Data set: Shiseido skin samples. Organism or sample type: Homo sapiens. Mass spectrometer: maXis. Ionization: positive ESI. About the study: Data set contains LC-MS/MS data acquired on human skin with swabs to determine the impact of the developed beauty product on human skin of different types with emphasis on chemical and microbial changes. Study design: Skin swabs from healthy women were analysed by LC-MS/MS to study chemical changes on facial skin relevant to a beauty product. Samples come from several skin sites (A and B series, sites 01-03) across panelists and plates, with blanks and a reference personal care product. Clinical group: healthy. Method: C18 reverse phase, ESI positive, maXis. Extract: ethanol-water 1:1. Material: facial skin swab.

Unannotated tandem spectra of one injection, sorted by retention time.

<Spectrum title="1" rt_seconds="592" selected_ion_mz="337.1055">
<mz>337.103 212.109 277.182 106.972 335.170 135.011 199.901</mz>
<rel>100 20 19 18 16 9 5</rel>
</Spectrum>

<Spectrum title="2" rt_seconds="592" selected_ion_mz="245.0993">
<mz>245.099 204.988 206.142 190.099 228.113 111.093 175.953 232.909 107.969</mz>
<rel>100 20 19 18 16 14 14 9 8</rel>
</Spectrum>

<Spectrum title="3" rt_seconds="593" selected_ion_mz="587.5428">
<mz>362.866 344.812 312.303 584.384 332.295 360.826 300.890 344.882 585.462 572.980 416.097 585.516 522.741 406.825 342.843 404.812 524.960 526.817</mz>
<rel>100 91 79 74 71 70 66 64 64 62 60 53 51 49 47 34 33 32</rel>
</Spectrum>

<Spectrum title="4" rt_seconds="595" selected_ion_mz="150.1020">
<mz>150.105 95.056 108.085 122.097 80.948</mz>
<rel>100 21 19 17 16</rel>
</Spectrum>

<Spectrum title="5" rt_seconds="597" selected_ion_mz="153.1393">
<mz>153.138 112.076</mz>
<rel>100 5</rel>
</Spectrum>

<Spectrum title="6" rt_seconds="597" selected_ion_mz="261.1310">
<mz>261.130 181.004 182.913 202.887 147.083 136.089 239.917 182.889 201.823</mz>
<rel>100 9 9 8 8 7 7 6 2</rel>
</Spectrum>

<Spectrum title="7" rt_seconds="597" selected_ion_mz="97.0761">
<mz>97.075 90.508</mz>
<rel>100 21</rel>
</Spectrum>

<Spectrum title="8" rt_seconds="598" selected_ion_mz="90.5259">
<mz>88.023 79.018</mz>
<rel>100 28</rel>
</Spectrum>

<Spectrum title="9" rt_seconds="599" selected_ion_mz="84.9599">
<mz>84.961 81.850</mz>
<rel>100 2</rel>
</Spectrum>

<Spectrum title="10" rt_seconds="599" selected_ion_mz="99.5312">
<mz>88.023 97.029 79.018</mz>
<rel>100 79 43</rel>
</Spectrum>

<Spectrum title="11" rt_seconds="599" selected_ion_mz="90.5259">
<mz>88.023 79.019 88.524 79.519</mz>
<rel>100 66 9 7</rel>
</Spectrum>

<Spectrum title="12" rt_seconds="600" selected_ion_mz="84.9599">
<mz>84.960</mz>
<rel>100</rel>
</Spectrum>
